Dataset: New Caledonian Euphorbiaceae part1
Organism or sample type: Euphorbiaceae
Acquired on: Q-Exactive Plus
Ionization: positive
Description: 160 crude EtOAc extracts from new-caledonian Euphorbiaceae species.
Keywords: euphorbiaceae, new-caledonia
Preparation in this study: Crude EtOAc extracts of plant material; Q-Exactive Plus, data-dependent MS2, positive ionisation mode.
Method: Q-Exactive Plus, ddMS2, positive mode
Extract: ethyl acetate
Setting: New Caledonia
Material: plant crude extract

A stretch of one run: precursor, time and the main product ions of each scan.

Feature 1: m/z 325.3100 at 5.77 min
55.055 0.292, 57.034 0.265, 57.071 0.673, 67.055 0.451, 69.070 0.626, 71.086 0.450,
79.055 0.086, 81.070 0.854, 83.086 0.395, 85.065 0.109, 85.102 0.163, 93.070 0.122,
95.086 1.000, 97.065 0.086, 97.102 0.351, 107.086 0.131, 109.101 0.486, 111.117 0.112,
121.102 0.149, 123.117 0.138, 127.112 0.046, 129.055 0.034, 135.117 0.141, 149.133 0.035,
155.143 0.127, 169.158 0.188, 183.174 0.032, 223.145 0.051, 307.190 0.107

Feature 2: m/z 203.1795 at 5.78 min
55.055 0.039, 67.055 0.069, 69.071 0.128, 79.055 0.038, 81.070 0.230, 83.086 0.040,
84.960 0.059, 91.055 0.090, 93.070 0.114, 95.086 0.512, 96.089 0.034, 105.070 0.434,
107.086 0.269, 109.101 0.386, 119.086 0.278, 121.101 0.241, 123.117 0.083, 133.101 0.336,
135.117 0.058, 147.117 0.965, 148.120 0.070, 161.132 0.237, 175.148 0.127, 203.179 1.000

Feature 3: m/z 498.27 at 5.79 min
95.086 0.048, 188.068 1.000, 189.072 0.120, 218.116 0.044, 236.126 0.475, 237.129 0.115,
251.124 0.124, 287.136 0.064, 297.122 0.095, 304.189 0.054, 313.117 0.052, 337.188 0.047,
350.194 0.233, 351.197 0.084, 383.194 0.875, 384.197 0.391, 385.200 0.042, 411.189 0.144,
412.192 0.062, 498.264 0.401

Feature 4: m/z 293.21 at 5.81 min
55.055 0.177, 67.055 0.299, 69.070 0.209, 71.086 0.167, 79.055 0.202, 81.034 0.120,
81.070 0.381, 83.086 0.135, 91.055 0.170, 93.070 0.216, 95.049 0.593, 95.086 0.316,
97.065 0.199, 105.070 0.188, 107.086 0.278, 109.065 0.124, 109.102 0.152, 111.044 0.129,
119.086 0.138, 121.101 0.174, 123.080 0.123, 125.060 0.505, 131.085 0.151, 133.101 0.177,
135.080 0.119, 135.117 0.127, 137.096 0.122, 145.101 0.124, 149.096 0.193, 151.112 1.000,
159.117 0.143, 163.112 0.261, 177.127 0.128, 247.205 0.136, 275.200 0.135, 293.211 0.850

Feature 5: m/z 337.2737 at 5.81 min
55.055 0.444, 57.034 0.467, 57.071 0.288, 67.055 0.340, 69.070 1.000, 71.086 0.281,
81.070 0.771, 83.086 0.806, 85.065 0.185, 93.070 0.272, 95.086 0.782, 97.065 0.135,
97.101 0.555, 105.070 0.176, 107.086 0.283, 109.065 0.162, 109.101 0.570, 111.081 0.147,
111.117 0.193, 119.086 0.119, 121.101 0.310, 123.080 0.169, 123.117 0.298, 125.096 0.180,
129.055 0.133, 133.101 0.170, 135.116 0.212, 141.054 0.195, 147.117 0.193, 149.133 0.153,
161.133 0.135, 167.107 0.117, 171.101 0.197, 185.117 0.152, 294.243 0.295, 295.246 0.150

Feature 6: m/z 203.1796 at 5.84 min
55.055 0.043, 57.071 0.047, 67.055 0.056, 69.071 0.148, 81.070 0.299, 83.086 0.055,
84.960 0.063, 91.055 0.106, 93.070 0.124, 95.086 0.502, 96.089 0.034, 105.070 0.693,
106.074 0.045, 107.086 0.258, 109.101 0.447, 110.105 0.031, 119.086 0.397, 121.101 0.234,
123.117 0.089, 133.101 0.497, 134.104 0.036, 135.117 0.058, 147.117 1.000, 148.120 0.086,
161.132 0.314, 175.148 0.192, 203.179 0.971

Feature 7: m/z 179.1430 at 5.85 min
55.019 0.067, 55.055 0.250, 57.034 0.039, 67.055 0.836, 69.070 0.168, 79.055 0.603,
81.034 0.196, 81.070 1.000, 82.074 0.037, 83.050 0.353, 83.086 0.212, 85.065 0.047,
91.055 0.458, 93.070 0.474, 95.050 0.096, 95.086 0.908, 96.089 0.047, 96.938 0.032,
97.065 0.446, 97.101 0.054, 99.081 0.058, 105.070 0.287, 107.086 0.133, 109.065 0.077,
109.101 0.167, 111.081 0.122, 113.096 0.120, 119.086 0.406, 121.101 0.102, 123.081 0.055,
133.101 0.292, 135.117 0.110, 137.096 0.033, 155.975 0.077, 161.132 0.265, 179.143 0.799

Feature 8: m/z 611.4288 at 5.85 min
317.209 1.000, 318.212 0.095, 335.207 0.641, 336.208 0.098, 353.217 0.144

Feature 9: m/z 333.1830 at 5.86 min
54.927 0.348, 56.965 0.682, 57.070 0.775, 67.055 0.446, 81.070 1.000, 93.070 0.763,
95.086 0.807, 119.085 0.469, 121.101 0.514, 123.117 0.437, 135.117 0.473, 161.804 0.403,
184.026 0.408, 275.110 0.723, 283.114 0.502, 315.166 0.521

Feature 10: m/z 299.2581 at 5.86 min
55.055 0.451, 57.071 0.286, 67.055 0.326, 69.071 1.000, 71.086 0.187, 79.055 0.064,
81.071 0.708, 83.086 0.812, 93.070 0.175, 95.086 0.762, 96.090 0.050, 97.065 0.066,
97.102 0.691, 99.081 0.051, 105.070 0.080, 107.086 0.214, 109.102 0.432, 111.081 0.061,
111.117 0.196, 119.086 0.176, 121.102 0.268, 123.117 0.155, 133.101 0.211, 135.117 0.250,
137.096 0.079, 137.133 0.054, 145.102 0.052, 147.117 0.214, 149.133 0.242, 151.112 0.059,
161.133 0.158, 163.149 0.077, 175.148 0.129, 189.164 0.075, 245.227 0.060, 281.246 0.050

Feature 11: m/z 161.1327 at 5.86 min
55.055 0.018, 63.957 0.043, 67.055 0.078, 69.071 0.028, 78.931 0.047, 79.055 0.126,
81.071 0.110, 91.055 0.198, 93.070 0.098, 95.086 0.069, 96.942 0.021, 105.070 0.404,
106.074 0.020, 107.086 0.018, 111.969 0.026, 114.956 0.014, 117.980 0.014, 119.086 0.322,
119.958 0.141, 120.089 0.026, 133.065 0.014, 133.101 0.254, 134.105 0.017, 137.968 0.029,
159.117 0.014, 161.133 1.000

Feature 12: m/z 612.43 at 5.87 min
317.208 1.000, 318.212 0.333, 335.207 0.857, 336.209 0.424, 337.203 0.136, 353.217 0.214,
354.220 0.090, 355.213 0.034, 595.392 0.036

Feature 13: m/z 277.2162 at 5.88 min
55.055 0.127, 57.071 0.057, 67.055 0.311, 69.071 0.179, 71.086 0.378, 79.055 0.482,
81.071 0.479, 83.050 0.052, 83.086 0.140, 91.055 0.171, 93.070 1.000, 95.086 0.407,
97.065 0.052, 97.102 0.063, 99.081 0.162, 105.070 0.138, 107.049 0.052, 107.086 0.690,
109.102 0.115, 117.070 0.046, 119.086 0.135, 121.102 0.625, 131.085 0.057, 133.102 0.130,
135.117 0.714, 145.102 0.057, 147.117 0.086, 149.133 0.232, 151.112 0.111, 161.133 0.093,
163.112 0.075, 163.148 0.067, 175.149 0.043, 179.143 0.147, 235.169 0.101, 277.216 0.242

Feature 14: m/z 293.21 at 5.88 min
55.055 0.115, 57.071 0.098, 64.059 0.085, 64.063 0.068, 67.055 0.164, 69.071 0.118,
71.086 0.174, 79.055 0.093, 81.034 0.076, 81.071 0.281, 83.086 0.110, 91.055 0.067,
93.070 0.186, 95.050 0.409, 95.086 0.252, 99.081 0.076, 105.070 0.121, 107.049 0.092,
107.086 0.141, 109.102 0.098, 119.086 0.138, 121.102 0.121, 123.081 0.096, 131.086 0.084,
133.101 0.095, 135.117 0.072, 137.096 0.103, 145.102 0.100, 147.117 0.071, 149.096 0.157,
151.112 1.000, 152.115 0.071, 159.117 0.088, 163.112 0.183, 177.128 0.097, 293.211 0.439

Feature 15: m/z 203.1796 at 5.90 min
55.055 0.037, 67.055 0.053, 69.070 0.099, 79.055 0.025, 81.070 0.230, 83.086 0.048,
84.960 0.060, 91.055 0.084, 93.070 0.116, 95.086 0.525, 105.070 0.301, 107.086 0.247,
109.101 0.314, 117.070 0.027, 119.086 0.236, 121.101 0.232, 123.117 0.071, 133.101 0.302,
135.117 0.040, 147.117 0.775, 148.120 0.069, 161.097 0.032, 161.132 0.223, 175.148 0.096,
203.180 1.000

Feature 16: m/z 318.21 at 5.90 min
60.045 0.294, 81.071 0.131, 95.086 0.176, 244.813 0.169, 318.208 1.000

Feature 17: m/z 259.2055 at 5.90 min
55.055 0.158, 57.071 0.148, 67.055 0.085, 69.070 0.158, 71.086 0.142, 81.070 0.147,
83.086 0.164, 91.055 0.159, 93.070 0.100, 95.086 0.092, 99.081 0.094, 105.070 0.957,
117.070 0.366, 119.086 0.175, 121.065 0.074, 129.070 0.298, 131.085 0.380, 133.065 0.073,
133.101 0.121, 143.085 0.685, 145.101 0.200, 147.117 0.701, 157.101 0.247, 159.117 0.163,
161.132 1.000, 162.136 0.118, 171.116 0.231, 173.132 0.578, 175.148 0.076, 185.132 0.369,
187.148 0.130, 189.127 0.444, 199.148 0.437, 213.164 0.073, 241.195 0.308, 259.205 0.368

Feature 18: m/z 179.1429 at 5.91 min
55.055 0.216, 64.068 0.117, 67.055 0.802, 69.071 0.203, 79.055 0.522, 81.034 0.137,
81.070 1.000, 83.050 0.347, 83.086 0.256, 91.055 0.456, 93.070 0.497, 95.050 0.122,
95.086 0.915, 96.938 0.107, 97.065 0.373, 102.949 0.103, 105.070 0.348, 107.086 0.208,
109.065 0.111, 109.101 0.186, 111.081 0.094, 113.096 0.126, 114.948 0.126, 119.086 0.492,
121.101 0.153, 123.081 0.081, 126.972 0.078, 132.959 0.082, 133.101 0.353, 135.117 0.214,
137.964 0.102, 140.951 0.079, 141.959 0.102, 155.975 0.481, 161.132 0.417, 179.143 0.909

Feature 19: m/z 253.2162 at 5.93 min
55.055 0.094, 57.034 0.036, 57.071 1.000, 63.888 0.311, 67.055 0.289, 69.071 0.256,
71.050 0.042, 71.086 0.122, 81.070 0.448, 83.086 0.181, 91.055 0.030, 93.070 0.162,
95.086 0.473, 97.102 0.130, 105.070 0.040, 107.086 0.091, 109.101 0.367, 111.117 0.036,
119.086 0.044, 121.101 0.091, 123.117 0.110, 127.112 0.170, 133.101 0.097, 135.117 0.088,
137.133 0.044, 155.975 0.153, 174.990 0.044, 189.006 0.084, 217.193 0.035

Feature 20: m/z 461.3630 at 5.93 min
69.070 0.145, 81.070 0.385, 85.065 0.434, 93.070 0.348, 95.086 0.662, 97.101 0.117,
107.086 0.425, 109.102 0.614, 114.092 0.127, 119.086 0.243, 121.101 0.465, 123.117 0.287,
133.101 0.263, 135.117 0.574, 137.133 0.139, 145.101 0.134, 147.117 0.243, 149.132 0.649,
159.117 0.231, 161.132 0.268, 163.148 0.349, 173.133 0.298, 175.148 0.370, 177.164 0.524,
187.148 0.238, 189.164 0.392, 191.180 0.121, 201.165 0.322, 203.179 0.272, 215.180 0.367,
229.195 0.138, 241.194 0.143, 353.284 0.326, 377.320 0.340, 395.331 1.000, 396.334 0.205

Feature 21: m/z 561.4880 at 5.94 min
55.055 0.143, 57.071 0.202, 67.055 0.592, 69.070 0.363, 71.086 0.124, 79.055 0.096,
81.070 0.869, 83.086 0.355, 93.070 0.189, 95.086 1.000, 97.065 0.085, 97.101 0.268,
105.070 0.118, 107.086 0.197, 109.101 0.566, 119.086 0.154, 121.101 0.214, 123.117 0.280,
125.096 0.077, 131.085 0.117, 133.101 0.105, 135.117 0.217, 137.132 0.139, 145.101 0.103,
147.117 0.093, 149.133 0.109, 151.148 0.120, 159.117 0.122, 161.132 0.086, 163.148 0.083,
165.164 0.097, 173.132 0.138, 187.148 0.079, 293.248 0.091, 307.263 0.110, 321.278 0.084

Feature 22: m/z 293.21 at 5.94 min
55.055 0.229, 57.071 0.111, 67.055 0.199, 69.070 0.159, 71.086 0.214, 79.055 0.169,
81.034 0.120, 81.070 0.359, 83.086 0.151, 91.055 0.128, 93.070 0.217, 95.050 0.730,
95.086 0.383, 97.065 0.091, 97.102 0.091, 99.081 0.133, 105.070 0.117, 107.086 0.207,
109.101 0.168, 119.086 0.191, 121.101 0.151, 131.085 0.091, 133.101 0.131, 135.081 0.102,
137.096 0.100, 145.101 0.136, 149.096 0.228, 151.112 1.000, 163.112 0.259, 165.128 0.127,
177.128 0.120, 215.037 0.213, 253.052 0.316, 271.062 0.207, 275.201 0.102, 293.211 0.656

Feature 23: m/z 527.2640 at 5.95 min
69.071 0.073, 71.086 0.097, 81.070 0.071, 95.086 0.069, 119.049 0.100, 309.112 0.077,
324.098 0.068, 325.106 0.085, 337.107 0.111, 339.086 0.074, 365.175 0.138, 367.190 0.081,
381.167 0.144, 383.185 0.071, 393.169 0.345, 407.185 0.062, 409.206 0.082, 411.180 0.385,
412.185 0.065, 421.159 0.139, 423.178 0.177, 425.158 0.130, 435.178 0.224, 436.183 0.061,
439.174 0.168, 453.192 0.063, 463.249 0.211, 464.253 0.063, 465.264 0.252, 473.233 0.215,
474.235 0.060, 481.258 0.066, 491.243 0.704, 492.246 0.141, 509.254 1.000, 510.257 0.215

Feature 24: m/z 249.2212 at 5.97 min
55.018 0.122, 55.055 0.548, 57.071 0.191, 67.055 0.823, 69.070 1.000, 71.086 0.087,
79.055 0.464, 81.034 0.979, 81.070 0.921, 83.050 0.365, 83.086 0.321, 85.102 0.097,
91.055 0.160, 93.070 0.462, 95.049 0.912, 95.086 0.555, 97.065 0.090, 97.101 0.243,
105.070 0.280, 107.086 0.344, 109.065 0.257, 109.101 0.429, 119.086 0.182, 121.101 0.253,
123.081 0.119, 123.117 0.215, 133.101 0.399, 135.117 0.122, 147.117 0.117, 149.133 0.090,
151.112 0.805, 161.132 0.149, 165.127 0.278, 179.143 0.180, 231.211 0.112, 249.221 0.533

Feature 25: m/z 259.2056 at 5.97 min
55.055 0.112, 57.070 0.109, 67.055 0.186, 69.070 0.167, 79.055 0.135, 81.070 0.272,
83.086 0.106, 91.055 0.219, 93.070 0.281, 95.086 0.234, 105.070 0.457, 107.086 0.169,
109.101 0.102, 117.070 0.168, 119.086 0.273, 121.101 0.119, 129.070 0.167, 131.085 0.259,
133.101 0.311, 143.085 0.230, 145.101 0.197, 147.080 0.109, 147.117 0.411, 157.101 0.315,
159.117 0.174, 161.132 0.387, 171.117 0.347, 173.132 0.216, 175.112 0.100, 175.148 0.141,
185.133 0.265, 189.127 0.271, 199.148 0.171, 231.211 0.105, 241.195 0.341, 259.205 1.000

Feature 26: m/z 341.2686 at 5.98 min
55.055 0.434, 57.071 0.295, 67.055 0.279, 69.070 1.000, 71.050 0.035, 71.086 0.189,
79.055 0.031, 81.070 0.530, 83.050 0.041, 83.086 0.746, 85.065 0.066, 85.102 0.067,
91.054 0.117, 93.070 0.159, 95.086 0.564, 97.065 0.083, 97.101 0.506, 105.070 0.126,
107.086 0.164, 109.065 0.037, 109.101 0.398, 111.117 0.163, 119.086 0.180, 121.101 0.188,
123.081 0.066, 123.117 0.181, 133.101 0.283, 135.117 0.107, 137.096 0.084, 137.132 0.041,
147.117 0.163, 149.133 0.061, 151.112 0.096, 161.132 0.112, 175.148 0.075, 189.163 0.031

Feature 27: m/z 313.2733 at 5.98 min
55.055 0.089, 57.034 0.305, 57.071 1.000, 63.973 0.043, 67.055 0.131, 69.071 0.177,
71.086 0.686, 72.090 0.030, 81.070 0.245, 83.086 0.195, 85.102 0.437, 89.060 0.051,
95.086 0.340, 97.102 0.108, 103.076 0.042, 109.101 0.174, 123.117 0.062, 257.248 0.032,
313.273 0.113

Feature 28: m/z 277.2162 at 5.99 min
53.039 0.103, 55.055 0.327, 57.071 0.133, 64.042 0.147, 67.055 0.760, 69.071 0.671,
71.086 0.216, 79.055 0.651, 81.034 0.705, 81.070 0.784, 83.050 0.226, 83.086 0.164,
91.055 0.320, 93.070 1.000, 95.050 0.686, 95.086 0.433, 97.101 0.104, 99.081 0.137,
105.070 0.346, 107.086 0.667, 109.065 0.169, 109.102 0.372, 119.086 0.237, 121.102 0.291,
123.117 0.124, 125.096 0.116, 133.101 0.319, 135.117 0.185, 147.117 0.276, 149.132 0.149,
151.112 0.376, 161.132 0.179, 165.127 0.301, 171.117 0.101, 179.143 0.116, 277.216 0.490

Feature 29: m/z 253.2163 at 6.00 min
55.055 0.110, 57.071 0.314, 67.055 0.368, 69.071 0.433, 71.086 0.255, 79.055 0.046,
81.070 0.972, 82.074 0.051, 83.086 0.264, 85.102 0.034, 93.070 0.083, 95.086 1.000,
96.089 0.067, 97.065 0.031, 97.102 0.173, 105.070 0.032, 107.086 0.038, 109.101 0.642,
110.105 0.041, 111.117 0.098, 119.086 0.045, 121.101 0.098, 123.117 0.281, 133.101 0.087,
135.117 0.081, 137.096 0.036, 137.133 0.118, 141.127 0.046, 147.117 0.075, 151.112 0.031,
151.148 0.055, 155.975 0.031, 161.133 0.047, 207.211 0.084, 217.195 0.092, 235.206 0.040

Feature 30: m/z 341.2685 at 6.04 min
55.055 0.376, 57.071 0.441, 63.975 0.081, 63.978 0.312, 67.055 0.349, 69.070 1.000,
71.086 0.308, 79.055 0.056, 81.070 0.693, 83.086 0.675, 85.101 0.129, 91.055 0.055,
93.070 0.179, 95.086 0.701, 97.065 0.057, 97.101 0.507, 105.070 0.115, 107.086 0.206,
109.101 0.418, 111.117 0.098, 119.086 0.188, 121.102 0.212, 123.080 0.045, 123.117 0.184,
133.101 0.270, 135.117 0.062, 137.096 0.057, 137.132 0.043, 141.127 0.057, 147.117 0.213,
149.132 0.052, 151.112 0.045, 161.132 0.144, 163.147 0.060, 175.147 0.103, 218.869 0.054

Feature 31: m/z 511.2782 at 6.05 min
188.068 1.000, 189.072 0.067, 232.130 0.056, 250.141 0.518, 251.124 0.130, 301.152 0.056,
311.138 0.139, 318.203 0.059, 327.131 0.042, 351.205 0.057, 364.209 0.254, 397.210 0.987,
398.213 0.205, 425.205 0.140, 511.277 0.886

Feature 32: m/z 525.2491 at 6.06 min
71.086 0.073, 309.111 0.030, 311.091 0.180, 325.071 0.050, 339.086 0.036, 363.158 0.039,
381.169 0.073, 383.186 0.033, 391.154 0.079, 407.146 0.054, 409.165 1.000, 410.168 0.183,
419.145 0.030, 421.164 0.031, 423.139 0.032, 433.163 0.047, 437.159 0.136, 438.163 0.031,
475.211 0.038, 481.259 0.291, 482.262 0.058, 489.227 0.308, 490.230 0.080, 507.238 0.592,
508.241 0.152

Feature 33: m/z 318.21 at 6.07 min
54.992 0.046, 60.045 0.059, 81.071 0.113, 95.086 0.104, 202.118 0.053, 238.897 0.058,
318.212 1.000

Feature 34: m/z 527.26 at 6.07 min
71.086 0.081, 311.091 0.100, 312.095 0.160, 326.074 0.039, 340.089 0.032, 364.162 0.044,
382.173 0.068, 383.181 0.036, 384.188 0.034, 391.151 0.037, 392.157 0.082, 394.133 0.032,
395.144 0.040, 408.149 0.060, 409.164 0.285, 410.168 1.000, 411.170 0.301, 420.150 0.035,
422.167 0.033, 424.143 0.032, 434.166 0.046, 437.157 0.032, 438.163 0.154, 439.166 0.053,
462.236 0.030, 476.215 0.041, 480.246 0.038, 482.262 0.325, 483.265 0.120, 490.231 0.354,
491.234 0.130, 508.241 0.645, 509.244 0.265

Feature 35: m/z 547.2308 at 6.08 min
114.092 0.035, 229.926 0.036, 285.110 1.000, 286.114 0.209, 503.240 0.082, 504.245 0.035,
547.232 0.279

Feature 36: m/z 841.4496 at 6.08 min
285.110 0.482, 317.209 1.000, 318.212 0.088, 335.205 0.122, 503.242 0.230, 504.243 0.032,
547.231 0.983, 548.234 0.245

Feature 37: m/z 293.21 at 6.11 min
55.019 0.101, 55.055 0.239, 57.071 0.224, 67.055 0.457, 69.071 0.197, 71.086 0.266,
79.055 0.205, 81.070 0.786, 83.086 0.197, 91.055 0.187, 93.070 0.304, 95.050 0.847,
95.086 0.423, 97.101 0.187, 99.081 0.096, 105.070 0.180, 107.086 0.216, 109.065 0.079,
109.102 0.264, 111.081 0.085, 119.086 0.239, 121.102 0.174, 123.081 0.102, 123.117 0.086,
131.086 0.163, 133.101 0.172, 135.081 0.285, 135.117 0.092, 137.096 0.092, 145.102 0.187,
149.096 0.256, 151.112 1.000, 159.117 0.174, 163.112 0.311, 275.201 0.099, 293.210 0.791

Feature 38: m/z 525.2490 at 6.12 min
71.086 0.080, 309.112 0.032, 311.091 0.165, 325.071 0.039, 339.087 0.035, 363.158 0.039,
381.171 0.072, 383.184 0.047, 391.152 0.083, 407.144 0.045, 409.165 1.000, 410.168 0.159,
423.144 0.031, 433.166 0.044, 437.159 0.133, 461.232 0.032, 475.214 0.035, 481.258 0.286,
482.262 0.077, 489.228 0.342, 490.233 0.074, 507.238 0.628, 508.241 0.152

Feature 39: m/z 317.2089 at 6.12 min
60.045 0.038, 77.085 0.031, 81.070 0.047, 93.070 0.054, 100.876 0.027, 109.102 0.030,
133.102 0.028, 147.117 0.037, 317.209 1.000

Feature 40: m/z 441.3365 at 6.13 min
69.070 0.220, 81.070 0.388, 83.086 0.186, 93.070 0.275, 95.086 0.818, 97.102 0.170,
101.060 0.192, 105.070 0.162, 107.086 0.572, 109.102 0.614, 119.086 0.646, 121.102 0.723,
123.117 0.272, 133.101 0.514, 135.117 0.749, 137.133 0.198, 145.101 0.251, 147.117 0.534,
149.133 0.348, 159.117 0.254, 161.132 0.270, 163.148 0.270, 173.133 0.313, 175.148 0.247,
177.128 0.221, 177.164 0.151, 187.148 0.262, 189.164 0.558, 191.143 0.419, 191.180 1.000,
201.165 0.272, 203.179 0.241, 215.143 0.627, 217.195 0.160, 219.138 0.351, 233.154 0.447
